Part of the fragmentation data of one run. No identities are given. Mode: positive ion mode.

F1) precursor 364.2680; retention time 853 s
high, above 50% of base peak: m/z 251.093, 261.123, 279.124, 317.140
mid, 10-50%: m/z 81.069, 121.095, 150.101, 224.085, 235.096, 277.133, 293.135, 319.134, 324.993

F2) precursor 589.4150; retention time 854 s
high, above 50% of base peak: m/z 137.135, 260.939, 343.187, 364.276, 372.277, 441.047, 536.577, 542.396, 549.507, 557.793

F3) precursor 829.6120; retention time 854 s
high, above 50% of base peak: m/z 829.617
low, below 10%: m/z 101.054, 117.099, 176.129, 511.401, 531.370, 682.549

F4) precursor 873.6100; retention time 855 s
high, above 50% of base peak: m/z 873.605
mid, 10-50%: m/z 720.867
low, below 10%: m/z 233.157, 730.941, 736.693, 798.232, 811.602, 816.690

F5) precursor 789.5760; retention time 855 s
high, above 50% of base peak: m/z 162.946, 323.100, 374.321, 606.895, 642.447, 645.423, 748.546
mid, 10-50%: m/z 177.108

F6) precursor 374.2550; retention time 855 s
high, above 50% of base peak: m/z 146.063, 151.037, 161.050, 167.049, 175.060, 184.109, 189.084, 191.084, 203.090, 231.134, 265.154, 324.280
mid, 10-50%: m/z 73.046, 145.097, 181.067, 215.089, 288.269

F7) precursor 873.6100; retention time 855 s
high, above 50% of base peak: m/z 873.612
mid, 10-50%: m/z 846.962
low, below 10%: m/z 259.220, 277.199, 373.728, 401.138, 411.409, 478.120, 538.181, 684.578, 685.385

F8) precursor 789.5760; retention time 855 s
high, above 50% of base peak: m/z 789.584
low, below 10%: m/z 125.047, 127.083, 221.131, 262.175, 307.226, 426.138, 612.499, 678.289, 690.536, 708.939, 722.231, 727.531, 753.560, 771.413

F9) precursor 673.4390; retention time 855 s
high, above 50% of base peak: m/z 283.263, 329.292, 574.384, 613.876, 633.602
mid, 10-50%: m/z 90.069, 307.223, 510.464

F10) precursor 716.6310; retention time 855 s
high, above 50% of base peak: m/z 179.081, 466.259, 547.322, 638.419
mid, 10-50%: m/z 195.156, 217.162, 383.256, 463.327, 475.368, 527.401, 535.977, 574.182, 630.928, 631.562, 634.494, 670.960, 686.793

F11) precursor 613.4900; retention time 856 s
high, above 50% of base peak: m/z 613.488
mid, 10-50%: m/z 126.975, 131.074, 133.083, 137.130, 166.032, 177.110, 177.119, 297.025, 331.248, 565.395, 586.321, 611.550

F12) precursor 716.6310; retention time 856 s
high, above 50% of base peak: m/z 692.161
mid, 10-50%: m/z 133.089, 374.269, 383.312, 454.260, 653.596, 658.477, 675.493, 699.553, 714.505

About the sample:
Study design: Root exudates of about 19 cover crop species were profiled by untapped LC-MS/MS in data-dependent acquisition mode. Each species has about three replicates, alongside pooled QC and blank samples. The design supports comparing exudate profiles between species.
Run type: blank
Study: CoverCrop RootExudates LCMS/MS DDA
Keywords: cover crops
